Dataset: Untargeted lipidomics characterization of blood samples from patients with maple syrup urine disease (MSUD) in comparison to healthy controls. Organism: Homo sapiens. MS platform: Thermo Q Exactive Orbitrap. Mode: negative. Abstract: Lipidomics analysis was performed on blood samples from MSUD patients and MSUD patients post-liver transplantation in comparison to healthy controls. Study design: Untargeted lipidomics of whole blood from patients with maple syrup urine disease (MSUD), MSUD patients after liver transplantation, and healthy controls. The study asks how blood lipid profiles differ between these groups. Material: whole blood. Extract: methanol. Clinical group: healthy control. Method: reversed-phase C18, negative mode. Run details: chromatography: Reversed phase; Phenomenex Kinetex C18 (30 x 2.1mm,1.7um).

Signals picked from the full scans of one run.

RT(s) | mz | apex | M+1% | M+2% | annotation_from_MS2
148 | 864.561 | 1.0e6 | 51 | 28 |
148 | 818.483 | 4.2e5 | 45 | 21 |
148 | 891.529 | 3.5e5 | 46 | - |
149 | 695.312 | 7.2e6 | 38 | 9 |
149 | 904.555 | 1.4e6 | 52 | 29 |
149 | 882.514 | 5.2e5 | 49 | - |
149 | 698.287 | 4.2e5 | - | - |
149 | 506.325 | 3.8e5 | 26 | - |
149 | 295.264 | 3.6e5 | - | - |
149 | 844.498 | 3.3e5 | 53 | - |
149 | 800.472 | 2.9e5 | 49 | - |
149 | 846.513 | 2.8e5 | 49 | - |
150 | 281.248 | 9.0e7 | 20 | 2 |
150 | 331.264 | 2.5e6 | - | - |
150 | 802.488 | 1.6e6 | 46 | 23 | C41H73NO12P-
150 | 563.504 | 1.4e6 | - | - |
150 | 872.493 | 1.0e6 | 53 | - |
150 | 363.252 | 8.4e5 | 26 | - |
150 | 611.545 | 8.2e5 | 48 | - |
150 | 593.479 | 8.0e5 | 46 | 10 |
150 | 205.638 | 3.9e5 | - | - |
150 | 591.390 | 3.5e5 | - | - |
151 | 465.304 | 1.2e7 | 32 | - |
151 | 858.514 | 6.3e6 | 47 | 29 |
151 | 703.456 | 2.0e6 | 44 | 11 |
151 | 933.535 | 7.2e5 | 46 | 28 |
151 | 389.291 | 5.7e5 | 20 | - |
151 | 606.378 | 4.4e5 | 46 | - |
151 | 826.488 | 3.1e5 | - | - |
151 | 594.378 | 2.8e5 | - | - |
152 | 856.498 | 1.4e6 | 50 | - |
152 | 828.504 | 1.1e6 | 49 | - |
152 | 562.351 | 6.9e5 | - | - |
152 | 223.028 | 6.4e5 | - | - |
152 | 239.059 | 4.6e5 | - | - |
152 | 475.343 | 3.4e5 | 32 | - |
153 | 464.314 | 1.4e7 | 23 | 28 |
153 | 466.330 | 2.0e6 | - | - |
153 | 888.561 | 1.6e6 | 53 | - |
153 | 605.406 | 1.2e6 | - | - |
153 | 884.529 | 8.5e5 | 45 | - |
153 | 729.472 | 5.4e5 | 46 | - |
153 | 775.562 | 4.7e5 | 36 | 15 |
153 | 493.354 | 4.3e5 | 37 | - |
153 | 415.307 | 3.0e5 | 26 | - |
154 | 269.249 | 5.9e6 | 18 | - |
154 | 307.264 | 1.3e6 | 18 | - |
154 | 886.545 | 1.3e6 | 49 | - |
154 | 890.576 | 1.2e6 | 49 | - |
154 | 479.320 | 5.1e5 | - | - |
154 | 736.478 | 3.7e5 | 46 | - |
154 | 761.545 | 2.9e5 | - | - |
154 | 773.546 | 2.8e5 | - | - |
155 | 786.493 | 2.2e6 | 43 | - | C41H73NO11P-
155 | 477.359 | 6.7e5 | 32 | - |
155 | 840.503 | 5.6e5 | 47 | - | C42H76NNaO12P-
155 | 361.296 | 5.5e5 | 22 | - |
155 | 369.301 | 4.7e5 | 26 | - |
156 | 590.383 | 1.2e6 | 33 | - |
156 | 595.495 | 1.0e6 | 42 | 10 |
156 | 893.540 | 4.1e5 | 52 | 17 |
156 | 433.332 | 3.5e5 | - | - |
157 | 818.519 | 1.9e6 | 46 | 15 | C42H77NO12P-
157 | 415.322 | 7.1e5 | 33 | - | C27H43O3-
157 | 295.264 | 5.1e5 | 24 | - |
157 | 784.478 | 4.5e5 | 52 | - |
157 | 866.519 | 4.4e5 | 54 | - | C46H77NO12P-
158 | 493.336 | 4.5e5 | - | - |
158 | 914.576 | 3.0e5 | 53 | - |
159 | 932.587 | 8.3e5 | 53 | 28 |
159 | 834.551 | 4.2e5 | 52 | 18 |
159 | 618.414 | 4.1e5 | 41 | 17 |
159 | 816.503 | 3.2e5 | 51 | - |
159 | 842.519 | 4.7e6 | 51 | 23 | C44H77NO12P-
159 | 892.591 | 5.2e5 | 57 | - |
159 | 917.540 | 4.9e5 | 55 | 27 |
159 | 383.317 | 4.4e5 | 25 | - |
159 | 930.570 | 3.9e5 | 39 | - |
160 | 848.566 | 2.5e7 | 49 | 15 |
160 | 830.519 | 1.7e6 | 46 | 29 |
160 | 731.488 | 1.2e6 | 34 | 14 |
160 | 475.343 | 5.6e5 | 38 | - |
160 | 810.493 | 4.7e5 | - | - |
160 | 768.482 | 4.1e5 | 41 | - |
160 | 550.351 | 3.1e5 | - | - |
161 | 283.264 | 1.8e8 | 20 | 2 |
161 | 613.559 | 2.1e6 | 44 | 11 |
161 | 365.267 | 1.6e6 | 20 | - |
161 | 201.928 | 7.9e5 | - | - |
161 | 479.374 | 6.5e5 | 35 | - |
161 | 868.534 | 5.6e5 | 53 | - |
161 | 687.461 | 5.3e5 | 40 | - |
161 | 856.535 | 4.2e5 | 48 | - |
162 | 746.498 | 3.7e6 | 45 | 12 | C39H73NO10P-
162 | 874.581 | 3.5e6 | 49 | - |
162 | 846.550 | 2.5e6 | 49 | - |
162 | 916.592 | 8.0e5 | - | - |
162 | 858.550 | 5.6e5 | 55 | - |
162 | 313.078 | 3.8e5 | - | - |
162 | 685.445 | 3.0e5 | 53 | - |
163 | 772.513 | 4.6e6 | 43 | - |
163 | 812.509 | 1.7e6 | 46 | - |
163 | 309.280 | 1.3e6 | 23 | - |
163 | 872.566 | 1.3e6 | 55 | - |
163 | 840.540 | 1.1e6 | 43 | - |
163 | 870.550 | 7.1e5 | 55 | - |
163 | 141.016 | 6.7e5 | - | - |
163 | 862.581 | 5.1e5 | 52 | - |
163 | 794.498 | 5.1e5 | 52 | - |
163 | 918.606 | 5.0e5 | 42 | 16 |
163 | 838.524 | 4.3e5 | 60 | - |
165 | 814.524 | 5.8e6 | 48 | 26 |
165 | 770.498 | 2.7e6 | 44 | - |
165 | 796.514 | 2.4e6 | 48 | - |
165 | 311.169 | 2.0e6 | 17 | - |
165 | 842.556 | 1.8e6 | 45 | 23 |
165 | 417.322 | 6.0e5 | 30 | - |
165 | 297.153 | 5.9e5 | - | - |
165 | 824.545 | 5.8e5 | 45 | - | C45H79NO10P-
165 | 680.451 | 5.4e5 | - | - |
165 | 459.348 | 5.2e5 | - | - |
165 | 744.483 | 4.5e5 | 40 | - |
165 | 800.508 | 3.6e5 | - | - |
165 | 822.529 | 3.6e5 | 47 | - |
165 | 758.498 | 3.1e5 | 43 | - |
165 | 784.514 | 2.9e5 | 43 | - |
165 | 534.356 | 4.7e5 | 33 | - |
165 | 901.545 | 3.0e5 | 44 | 20 |
166 | 826.524 | 1.7e6 | 47 | 22 |
166 | 824.509 | 1.0e6 | 47 | - | C44H75NO11P-
166 | 689.476 | 3.6e5 | 48 | - |
166 | 917.596 | 3.7e5 | - | - |
167 | 397.332 | 7.6e5 | 27 | - |
167 | 297.280 | 6.6e5 | 16 | - |
167 | 311.296 | 6.5e5 | 22 | - |
168 | 901.665 | 1.5e6 | 53 | 20 |
169 | 876.597 | 1.0e7 | 52 | 16 | C44H84NO10P [M+CH3COO]-
169 | 798.529 | 2.6e6 | 48 | 28 |
169 | 804.540 | 9.0e5 | 49 | 14 |
169 | 832.571 | 6.6e6 | 47 | - | C44H83NO11P-
169 | 1141.091 | 1.8e6 | 32 | - |
169 | 607.422 | 3.9e5 | 42 | - |
170 | 830.556 | 4.0e6 | - | - |
170 | 802.524 | 7.7e5 | 53 | - |
171 | 856.571 | 1.1e6 | 49 | - |
171 | 774.529 | 9.6e5 | 51 | 13 |
171 | 899.650 | 5.7e5 | 51 | - |
171 | 854.555 | 4.3e5 | 57 | - |
171 | 557.458 | 3.2e5 | 36 | - |
171 | 459.348 | 3.1e5 | - | - |
172 | 1151.706 | 1.0e6 | 70 | 26 |
172 | 826.561 | 7.2e5 | 49 | - |
172 | 705.519 | 6.9e5 | 37 | - | C37H74N2O8P-
172 | 728.488 | 6.3e5 | 47 | - |
172 | 900.598 | 6.3e5 | 51 | - | C48H87NO12P-
172 | 329.288 | 5.5e5 | - | - |
172 | 375.294 | 3.9e5 | - | - |
172 | 902.612 | 3.7e5 | 43 | 27 |
172 | 165.040 | 3.3e5 | - | - |
172 | 411.348 | 3.2e5 | 30 | - |
172 | 831.559 | 1.9e6 | - | - |
172 | 794.509 | 9.1e5 | 44 | - |
173 | 389.309 | 6.0e6 | 25 | 3 |
173 | 754.503 | 1.3e6 | 43 | - |
173 | 756.519 | 1.1e6 | 45 | - |
173 | 461.364 | 3.5e5 | 39 | - |
173 | 311.296 | 2.1e6 | 24 | - |
173 | 679.317 | 8.2e5 | 41 | - |
173 | 780.519 | 6.2e5 | 44 | - |
173 | 731.535 | 5.2e5 | - | - |
173 | 824.508 | 4.8e5 | 52 | - |
174 | 834.586 | 2.6e6 | 47 | 14 | C42H82NO9P [M+CH3COO]-
174 | 396.348 | 2.0e6 | 26 | - |
174 | 158.974 | 1.1e6 | 3 | 3 |
175 | 337.311 | 4.4e5 | 22 | - |
176 | 459.327 | 2.4e6 | 37 | 6 |
176 | 732.518 | 1.9e6 | 42 | 10 |
176 | 719.535 | 4.2e5 | 41 | - |
177 | 857.519 | 1.5e6 | 48 | - |
177 | 833.519 | 1.5e6 | - | - |
177 | 777.577 | 6.8e5 | 46 | 14 |
177 | 782.499 | 4.2e5 | 53 | - |
177 | 730.503 | 1.6e6 | 42 | - | C39H73NO9P-
177 | 758.534 | 9.2e5 | 43 | 13 |
177 | 580.339 | 6.8e5 | 35 | - |
177 | 425.364 | 6.1e5 | 25 | - |
177 | 775.561 | 5.2e5 | 41 | - |
178 | 860.602 | 2.1e6 | 48 | - | C44H84NO9P [M+CH3COO]-
178 | 883.535 | 6.0e5 | 52 | - | PI 38:5, C47H81O13P [M-H]-
179 | 808.514 | 2.2e6 | 52 | - | C44H76NO10P [M-H]-
179 | 461.364 | 4.3e5 | 40 | - |
179 | 784.513 | 4.0e5 | 48 | - |
179 | 984.635 | 3.7e5 | 69 | 24 |
179 | 716.524 | 3.1e5 | 43 | 14 |
179 | 739.585 | 3.0e5 | 40 | - |
180 | 733.551 | 1.9e7 | 44 | 11 |
180 | 858.587 | 1.7e6 | 51 | - |
180 | 782.534 | 1.3e6 | 49 | - |
180 | 659.512 | 6.8e5 | 40 | 9 |
180 | 736.610 | 3.8e5 | 49 | - |
